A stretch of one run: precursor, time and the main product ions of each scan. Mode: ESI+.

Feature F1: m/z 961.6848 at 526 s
109.102:6
121.100:8
235.135:5
258.168:10
301.214:13
302.213:10
398.104:6
399.186:27
525.437:5
535.474:7
549.483:12
550.497:14
563.502:100
564.503:42

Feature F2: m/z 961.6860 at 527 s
155.082:7
156.194:4
239.237:8
258.167:11
301.208:16
302.212:11
399.188:14
413.203:5
535.466:9
549.478:7
563.503:100
564.506:36
565.512:13
961.674:5

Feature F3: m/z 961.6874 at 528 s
135.117:6
235.116:5
301.216:27
302.214:10
327.221:5
399.192:31
535.469:12
536.497:8
549.428:5
549.486:11
563.507:100
564.504:35
565.517:8
577.496:5

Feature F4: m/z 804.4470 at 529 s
135.116:16
157.075:18
157.157:17
242.869:17
251.231:21
336.162:12
351.163:25
352.384:12
353.173:18
357.035:14
563.502:100
564.507:61
603.525:24
687.579:13

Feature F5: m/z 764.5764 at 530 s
164.003:62
184.074:68
425.353:90
426.364:33
563.503:62
579.354:27
593.366:32
594.374:38
603.532:33
625.520:25
705.492:58
719.508:100
720.510:64
762.674:31

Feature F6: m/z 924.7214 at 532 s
115.086:26
217.102:17
368.272:22
415.311:22
444.367:25
563.503:17
589.526:23
641.541:17
669.579:16
679.562:20
921.628:16
921.997:25
922.722:23
924.714:100

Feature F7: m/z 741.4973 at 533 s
97.101:2
121.101:4
123.116:3
135.116:3
149.131:3
184.072:10
195.009:4
279.264:4
294.278:6
325.275:5
523.469:3
603.533:100
604.536:22
741.496:12

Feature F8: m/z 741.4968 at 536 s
95.085:6
97.103:5
109.101:5
164.004:6
184.073:17
195.000:11
279.268:5
294.273:10
325.275:8
550.477:4
603.532:100
604.536:14
739.451:4
741.496:29

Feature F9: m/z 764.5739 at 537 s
164.005:33
184.075:20
425.349:28
427.362:15
453.221:16
453.383:26
579.367:22
593.372:34
603.546:25
626.513:23
705.519:18
719.514:100
720.516:47
762.684:15

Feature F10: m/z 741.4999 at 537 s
95.090:5
135.120:3
149.132:7
184.071:12
195.001:10
294.275:5
325.289:3
353.306:4
523.472:4
549.485:3
603.479:3
603.536:100
604.539:20
741.495:24

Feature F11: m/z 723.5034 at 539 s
120.963:59
164.007:95
239.245:16
299.249:15
299.324:17
415.244:15
551.517:17
563.506:100
564.501:25
585.493:88
625.507:17
626.525:27
683.462:15
720.515:24

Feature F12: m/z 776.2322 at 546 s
149.044:15
184.071:28
223.062:23
266.997:17
281.052:23
285.008:26
299.060:45
300.061:17
341.017:20
355.068:100
356.073:22
357.065:21
359.029:19
429.085:22

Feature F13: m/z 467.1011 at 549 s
135.117:3
208.026:2
223.067:4
251.232:3
299.073:2
325.225:3
343.015:2
344.010:2
361.024:3
435.456:2
456.412:2
465.191:2
465.238:2
467.099:100

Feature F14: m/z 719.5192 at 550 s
195.001:100
327.077:12
453.220:14
523.471:16
524.473:9
549.487:8
563.503:23
564.504:13
575.498:14
577.519:21
578.522:10
593.382:17
717.467:10
719.513:27

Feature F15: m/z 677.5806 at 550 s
95.084:9
115.086:100
141.068:10
339.292:14
349.279:25
350.267:8
367.291:21
368.281:19
377.314:31
385.304:40
395.323:12
403.318:13
577.520:27
578.517:21

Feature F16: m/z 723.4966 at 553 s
120.965:51
164.006:100
239.237:26
299.256:35
551.499:52
563.507:73
564.514:39
585.475:53
594.374:24
603.530:78
604.531:52
625.509:82
683.451:39
720.503:31

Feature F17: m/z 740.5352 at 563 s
109.088:10
120.964:12
164.008:35
195.000:58
198.971:24
523.483:22
524.477:11
563.511:10
577.520:26
599.501:21
603.534:100
697.490:15
698.486:14
708.564:11

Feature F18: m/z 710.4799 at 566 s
109.095:18
115.084:49
120.971:19
123.115:17
411.318:25
523.476:39
564.488:20
565.510:51
589.515:84
590.524:23
611.501:100
612.512:54
613.498:18
707.609:21

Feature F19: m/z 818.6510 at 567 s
101.073:33
111.116:20
418.239:27
446.252:36
472.171:20
510.174:24
564.514:23
565.521:25
594.390:23
614.880:19
674.569:27
706.499:61
814.547:27
818.654:100

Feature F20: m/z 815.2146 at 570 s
149.047:17
221.085:41
225.044:23
239.095:45
267.000:25
281.051:50
285.009:44
299.063:72
341.017:31
355.070:100
356.072:44
357.071:22
360.031:16
415.036:19

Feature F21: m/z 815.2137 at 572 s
101.071:18
147.063:24
221.083:47
225.045:24
239.095:28
267.002:30
281.054:36
286.011:17
299.060:65
355.068:100
356.073:41
415.037:29
416.035:16
490.053:16

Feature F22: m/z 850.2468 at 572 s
223.060:30
267.003:23
268.191:83
274.044:31
281.051:42
286.201:25
288.061:45
299.061:52
341.017:46
343.015:21
355.069:100
356.072:51
371.096:61
585.485:37

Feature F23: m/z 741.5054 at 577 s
120.966:39
135.114:16
164.010:33
195.003:100
198.974:44
577.519:25
578.514:16
599.499:50
603.537:83
604.536:25
697.443:18
697.477:18
739.453:22
741.496:100

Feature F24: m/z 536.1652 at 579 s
147.066:22
149.043:17
150.047:11
167.054:24
221.084:11
225.041:11
281.052:92
282.052:24
299.063:100
300.062:25
326.967:21
341.019:12
344.976:24
415.036:19

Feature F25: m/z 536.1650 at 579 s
147.065:18
149.043:50
167.055:30
221.081:11
281.050:100
282.051:28
299.059:88
300.062:22
301.063:17
326.965:18
341.015:15
344.975:18
415.035:16
416.035:11

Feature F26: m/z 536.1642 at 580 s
147.063:17
149.043:38
167.058:17
223.066:17
225.044:11
281.051:70
283.044:19
299.061:100
300.059:18
301.060:22
326.962:22
344.973:24
415.029:25
416.034:14

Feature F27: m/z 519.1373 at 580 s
124.086:18
125.058:21
147.067:32
149.042:51
168.062:18
239.082:21
281.051:64
282.058:17
283.039:21
299.061:100
300.056:81
324.980:31
326.961:38
341.016:23

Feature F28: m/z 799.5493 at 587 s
163.149:18
241.958:20
366.217:14
375.320:15
608.968:17
705.525:100
706.507:47
707.531:14
739.458:24
753.442:16
796.907:15
797.551:18
798.044:13
799.555:17

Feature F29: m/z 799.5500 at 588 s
213.053:18
214.007:7
229.083:14
281.111:6
288.959:7
465.180:6
549.489:7
705.520:100
705.588:6
706.520:51
707.525:23
739.447:15
740.462:8
797.574:6

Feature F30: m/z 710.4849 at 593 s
115.084:30
120.965:47
177.161:30
412.327:28
589.519:69
590.512:25
591.531:27
611.495:100
612.494:48
613.521:27
707.464:40
707.584:31
708.588:24
710.487:30

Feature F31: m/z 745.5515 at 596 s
109.099:6
124.940:7
184.071:20
195.001:100
196.007:9
265.250:12
299.258:7
449.210:8
492.243:7
551.510:8
603.541:52
604.536:18
605.539:11
742.514:7

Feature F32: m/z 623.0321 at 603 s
331.929:14
331.962:16
351.955:17
352.272:12
393.964:54
413.970:22
415.970:26
455.970:25
455.999:20
475.993:49
478.002:38
540.015:100
541.004:25
558.024:60

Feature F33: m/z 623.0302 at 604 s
115.086:16
269.935:9
289.943:12
331.953:11
351.958:13
393.974:30
413.977:14
415.971:13
456.007:10
475.990:28
477.988:35
540.006:77
558.016:34
623.033:100

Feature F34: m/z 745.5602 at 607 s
111.038:5
135.116:8
165.013:5
184.074:17
195.003:100
265.251:6
339.293:9
449.206:7
463.224:6
551.499:12
603.532:24
604.537:20
742.524:6
743.466:5

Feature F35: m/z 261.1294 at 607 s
216.892:6
261.132:100

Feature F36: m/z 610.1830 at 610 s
147.062:15
167.058:15
221.083:24
239.095:24
266.999:49
281.053:34
285.008:36
286.014:17
299.063:24
355.069:100
356.068:46
357.072:16
400.981:20
415.037:14

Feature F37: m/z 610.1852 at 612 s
147.064:23
149.043:21
167.053:17
221.086:35
239.095:47
267.000:42
281.050:30
285.009:35
299.060:46
355.070:100
356.069:42
357.071:21
400.983:21
415.036:15

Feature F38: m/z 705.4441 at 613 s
109.099:12
115.085:15
124.937:24
137.068:28
142.945:19
411.322:14
437.210:32
449.208:80
450.214:13
563.499:20
589.518:13
611.508:15
703.566:60
705.440:100

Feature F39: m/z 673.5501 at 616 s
115.088:18
137.068:100
140.088:16
218.131:17
373.275:17
391.299:34
392.281:15
420.231:19
559.473:19
578.519:18
656.516:16
670.403:14
670.578:19
673.544:96

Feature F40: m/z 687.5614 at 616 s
109.097:18
120.964:22
137.070:29
149.130:19
167.994:23
386.308:17
564.453:18
564.504:100
565.521:22
586.486:69
589.513:21
684.464:24
685.474:26
687.561:87

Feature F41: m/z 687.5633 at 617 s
95.088:18
135.115:16
137.069:39
151.145:23
339.290:17
564.503:100
565.508:24
585.487:15
586.493:35
587.498:14
588.508:16
589.526:28
684.461:20
687.571:38

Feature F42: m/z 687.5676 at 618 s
95.086:23
135.120:32
137.068:27
149.136:26
233.219:25
564.507:100
565.519:33
585.479:20
586.491:40
589.518:36
590.515:32
591.531:25
643.991:21
687.572:82

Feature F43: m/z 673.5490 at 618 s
109.107:19
115.083:18
116.087:33
120.962:15
137.066:86
373.278:25
377.324:20
449.204:22
577.517:24
583.530:15
669.957:19
670.603:16
671.639:19
673.556:100

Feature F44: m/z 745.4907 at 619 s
109.104:8
111.113:6
115.076:5
184.071:10
195.004:100
196.007:14
265.256:7
308.294:9
551.500:11
574.493:5
589.499:6
603.515:21
604.556:11
743.487:5

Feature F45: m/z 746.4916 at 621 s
135.116:5
184.068:5
195.001:100
196.004:6
308.297:5
449.206:19
549.502:5
550.476:5
551.512:6
552.540:5
589.529:7
603.536:15
703.022:5
746.492:18

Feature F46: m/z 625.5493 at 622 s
115.085:16
116.072:12
329.957:8
333.287:9
351.305:14
352.277:9
369.305:13
455.984:9
477.988:11
478.996:8
540.012:13
558.014:10
622.030:100
623.036:54

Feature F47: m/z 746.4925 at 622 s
142.947:19
184.079:41
195.003:100
339.282:14
449.217:17
450.201:12
477.223:13
552.498:14
563.502:12
603.531:59
604.548:23
605.530:13
743.509:14
744.485:16

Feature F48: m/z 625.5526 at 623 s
115.083:35
237.223:15
331.955:7
351.302:18
352.286:9
369.312:13
416.952:7
475.987:6
540.003:13
541.012:7
542.014:6
558.013:10
622.031:100
623.040:49

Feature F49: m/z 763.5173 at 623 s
101.070:100
102.068:21
120.962:29
164.006:42
195.001:26
198.973:50
427.362:18
459.267:21
478.224:23
506.262:21
603.542:26
626.518:35
723.504:22
763.508:57

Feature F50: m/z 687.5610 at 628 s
120.965:43
125.138:27
137.066:76
369.303:28
370.279:25
564.508:100
565.506:39
586.484:53
587.489:68
589.531:63
591.521:25
684.461:43
685.443:67
687.556:83

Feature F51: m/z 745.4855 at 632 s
101.069:3
176.992:4
195.003:100
196.011:5
296.072:3
324.017:4
463.217:4
551.509:7
552.470:4
574.487:4
603.529:13
604.532:5
743.465:6
745.476:25

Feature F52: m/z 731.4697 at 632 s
109.106:50
115.078:25
124.937:39
127.058:29
133.098:26
149.066:28
164.008:24
184.071:96
195.005:100
435.189:57
463.212:76
591.537:43
655.542:32
729.570:33

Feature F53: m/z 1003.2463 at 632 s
281.045:16
300.062:21
341.019:13
343.013:17
355.068:67
356.065:27
357.072:47
359.026:14
360.027:23
371.098:19
429.088:27
431.090:13
445.118:15
1003.238:100

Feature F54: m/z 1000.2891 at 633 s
223.064:20
285.004:14
299.066:40
341.012:32
342.037:9
355.067:100
356.062:27
357.066:17
359.030:31
371.104:31
429.090:41
430.095:10
431.086:16
445.121:21

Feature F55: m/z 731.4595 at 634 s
119.083:13
120.969:18
163.147:12
195.004:71
231.211:15
435.186:22
449.200:30
464.222:17
537.453:17
589.516:19
591.537:38
629.514:13
729.580:20
731.463:100

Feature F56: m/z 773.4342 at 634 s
184.072:46
195.002:47
198.975:25
251.023:17
327.225:20
363.189:19
437.188:20
437.226:19
439.363:25
472.199:17
477.199:17
577.529:17
727.424:100
728.427:43

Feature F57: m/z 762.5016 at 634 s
175.130:23
206.893:18
425.337:18
427.371:16
603.520:18
625.510:18
696.558:21
726.504:27
727.423:35
728.386:16
729.841:15
735.982:19
760.492:32
762.503:100

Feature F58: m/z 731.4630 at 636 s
195.000:43
322.311:22
428.290:14
435.190:15
449.198:36
463.227:16
477.237:15
589.513:15
591.533:15
592.541:13
727.567:14
728.478:26
729.567:16
731.458:100

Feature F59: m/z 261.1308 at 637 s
117.957:9
133.982:10
135.087:11
144.095:10
145.985:10
152.964:10
158.072:9
174.997:7
177.149:12
186.125:9
206.110:13
214.159:8
246.909:10
261.128:100

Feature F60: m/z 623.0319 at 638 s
115.087:34
290.936:27
351.307:27
387.320:20
413.977:19
455.992:29
475.990:25
477.988:51
478.986:17
540.004:100
558.038:44
559.023:18
620.365:20
623.037:87

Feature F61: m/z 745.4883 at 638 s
120.974:5
164.010:7
176.987:8
184.075:11
186.001:5
195.002:100
449.207:17
464.224:8
549.482:6
552.503:6
600.518:6
603.545:12
743.494:5
745.486:40

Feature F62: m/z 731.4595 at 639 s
123.120:12
137.065:13
184.077:17
190.989:11
195.004:27
196.104:11
435.186:26
449.219:15
477.170:11
477.230:14
591.531:21
598.953:11
729.593:17
731.463:100

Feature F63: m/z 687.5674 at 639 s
137.071:43
138.071:18
165.158:18
373.279:15
563.507:17
564.501:48
573.501:16
585.488:14
586.498:35
587.499:22
670.555:17
684.452:18
685.424:18
687.564:100

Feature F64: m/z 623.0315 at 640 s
115.089:100
133.100:35
167.937:22
237.220:20
289.942:32
351.296:53
352.300:27
393.980:27
455.973:30
455.986:34
477.999:56
540.006:89
558.005:23
623.031:97

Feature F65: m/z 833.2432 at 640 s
221.082:28
225.045:30
239.098:55
240.101:33
274.044:89
281.046:86
282.054:30
299.060:49
355.067:100
356.076:31
357.065:57
359.026:29
415.036:32
765.449:33

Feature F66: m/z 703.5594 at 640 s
124.937:23
137.067:70
137.134:12
142.947:35
282.277:12
437.205:13
438.210:10
449.204:100
450.210:11
589.483:22
603.528:12
685.538:13
701.578:13
703.558:83

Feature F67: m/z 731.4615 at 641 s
124.938:23
137.078:18
195.001:100
220.212:19
231.022:17
435.182:28
449.207:25
463.215:26
478.246:19
537.496:18
589.522:21
591.528:22
729.584:25
731.457:91

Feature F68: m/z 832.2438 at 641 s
147.065:15
149.041:14
221.078:27
225.044:19
239.091:34
274.045:23
281.046:17
299.061:46
355.066:100
356.071:48
357.055:15
359.015:24
415.040:32
503.092:21

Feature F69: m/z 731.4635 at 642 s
142.948:16
164.008:30
184.068:17
194.972:13
195.002:80
233.223:13
435.177:13
449.202:37
463.229:33
473.355:17
589.524:14
592.539:14
729.577:31
731.469:100

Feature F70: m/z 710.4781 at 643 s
98.063:21
115.099:22
116.070:35
120.970:48
411.317:25
429.330:39
589.512:100
591.537:23
611.495:76
612.483:31
614.505:24
691.580:26
707.451:43
707.580:23

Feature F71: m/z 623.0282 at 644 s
115.082:12
289.944:11
353.959:13
354.936:14
393.965:17
415.969:20
455.987:17
458.002:11
477.981:11
540.002:71
540.057:13
558.027:19
620.381:12
623.033:100

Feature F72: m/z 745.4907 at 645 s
95.084:6
142.947:11
176.993:4
184.076:5
194.967:8
195.003:100
195.032:5
449.193:5
477.218:6
550.514:6
551.509:8
579.204:5
603.537:20
605.549:6

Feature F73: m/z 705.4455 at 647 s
115.086:15
124.932:8
137.067:36
142.947:14
393.312:7
437.211:16
449.206:52
450.206:13
563.507:14
564.501:9
589.512:18
686.554:6
703.564:48
705.449:100

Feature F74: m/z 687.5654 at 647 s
120.966:40
137.073:29
147.065:28
225.041:48
341.025:33
355.075:27
356.074:33
359.026:44
360.037:53
391.294:29
429.091:41
564.507:52
586.492:50
687.569:100

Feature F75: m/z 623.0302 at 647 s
115.084:30
141.064:23
329.962:16
331.957:24
333.288:22
351.292:17
352.291:26
353.945:22
369.310:31
393.964:24
477.991:19
540.006:100
558.017:25
623.026:87

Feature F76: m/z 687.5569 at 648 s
120.966:35
137.067:52
149.045:36
207.040:45
221.084:39
225.044:57
341.020:32
355.057:37
360.025:40
429.098:41
431.082:39
564.503:53
685.464:30
687.561:100

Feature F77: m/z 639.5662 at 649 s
99.076:17
115.083:100
116.061:15
117.071:16
305.274:15
309.286:20
333.279:17
351.301:21
352.272:14
365.314:18
369.301:25
385.304:15
636.638:23
639.571:61

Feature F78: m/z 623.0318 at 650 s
115.090:15
285.954:11
349.968:13
352.278:25
371.321:10
393.967:22
414.972:13
415.974:14
455.986:13
477.980:12
540.003:100
558.024:11
621.405:11
623.033:86

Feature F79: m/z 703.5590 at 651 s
137.067:42
146.086:6
159.071:5
249.252:5
394.292:7
437.209:16
449.201:44
450.193:10
563.503:10
589.475:9
685.582:6
700.561:7
701.585:9
703.557:100

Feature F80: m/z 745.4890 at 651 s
95.079:5
124.934:5
184.069:8
195.000:100
197.006:5
449.204:9
463.217:6
475.246:6
477.240:6
549.470:5
551.503:10
603.528:8
604.538:8
743.491:5

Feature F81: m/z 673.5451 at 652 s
115.058:20
123.117:19
137.065:18
141.066:16
149.134:34
173.077:15
295.220:17
307.232:16
377.311:32
380.320:17
391.297:34
396.313:15
559.479:16
673.539:100

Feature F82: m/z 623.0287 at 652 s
115.087:33
123.994:25
237.220:23
333.285:18
351.291:23
351.968:18
352.298:25
369.305:28
394.955:16
413.968:18
477.990:23
540.004:91
558.016:50
623.031:100

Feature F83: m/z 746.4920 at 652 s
175.029:4
195.001:100
196.003:11
204.984:5
339.295:5
449.203:19
463.214:15
477.236:9
551.490:11
571.457:5
603.535:17
743.487:6
744.534:5
746.484:29

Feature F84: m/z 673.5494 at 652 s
137.068:43
175.077:11
177.101:9
391.294:16
395.211:9
413.279:9
559.480:11
561.463:8
561.498:12
572.477:15
670.430:8
670.580:11
670.689:9
673.553:100

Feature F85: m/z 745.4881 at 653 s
142.947:5
184.074:5
195.000:100
195.059:5
196.008:9
450.217:6
549.489:5
550.496:7
551.498:8
552.505:5
603.543:7
604.523:8
743.493:5
745.477:38

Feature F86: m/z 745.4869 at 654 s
117.958:9
184.067:8
195.005:100
288.204:7
449.191:12
463.222:10
475.237:6
477.239:9
478.237:7
551.510:18
603.542:14
643.548:10
743.509:9
745.486:51

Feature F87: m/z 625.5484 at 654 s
115.086:37
125.138:16
333.290:11
351.297:29
352.286:40
359.027:14
369.311:17
370.319:14
540.015:28
622.025:100
623.031:25
623.064:21
624.026:15
625.554:21

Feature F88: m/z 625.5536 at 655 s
97.075:14
115.084:83
133.097:18
219.212:12
290.919:13
351.299:49
353.287:13
369.311:30
370.292:11
391.981:11
539.998:33
622.038:100
623.034:51
623.528:15

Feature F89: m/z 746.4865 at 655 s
184.071:5
195.003:100
196.005:10
197.011:5
427.236:7
449.191:11
450.217:10
551.519:6
592.489:5
603.530:19
604.547:8
743.495:8
744.692:5
746.483:19

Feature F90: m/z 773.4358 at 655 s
173.045:17
184.071:24
209.087:18
232.911:17
238.138:17
260.015:18
341.003:17
437.194:18
471.170:18
586.477:21
709.530:24
727.335:18
727.431:100
728.404:17

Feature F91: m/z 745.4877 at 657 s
124.937:5
142.944:7
184.073:8
195.003:100
196.008:5
449.206:12
549.491:7
551.508:9
552.505:5
571.474:5
603.536:8
604.532:8
741.524:6
745.487:38

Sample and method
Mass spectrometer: maXis
Run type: blank
Method: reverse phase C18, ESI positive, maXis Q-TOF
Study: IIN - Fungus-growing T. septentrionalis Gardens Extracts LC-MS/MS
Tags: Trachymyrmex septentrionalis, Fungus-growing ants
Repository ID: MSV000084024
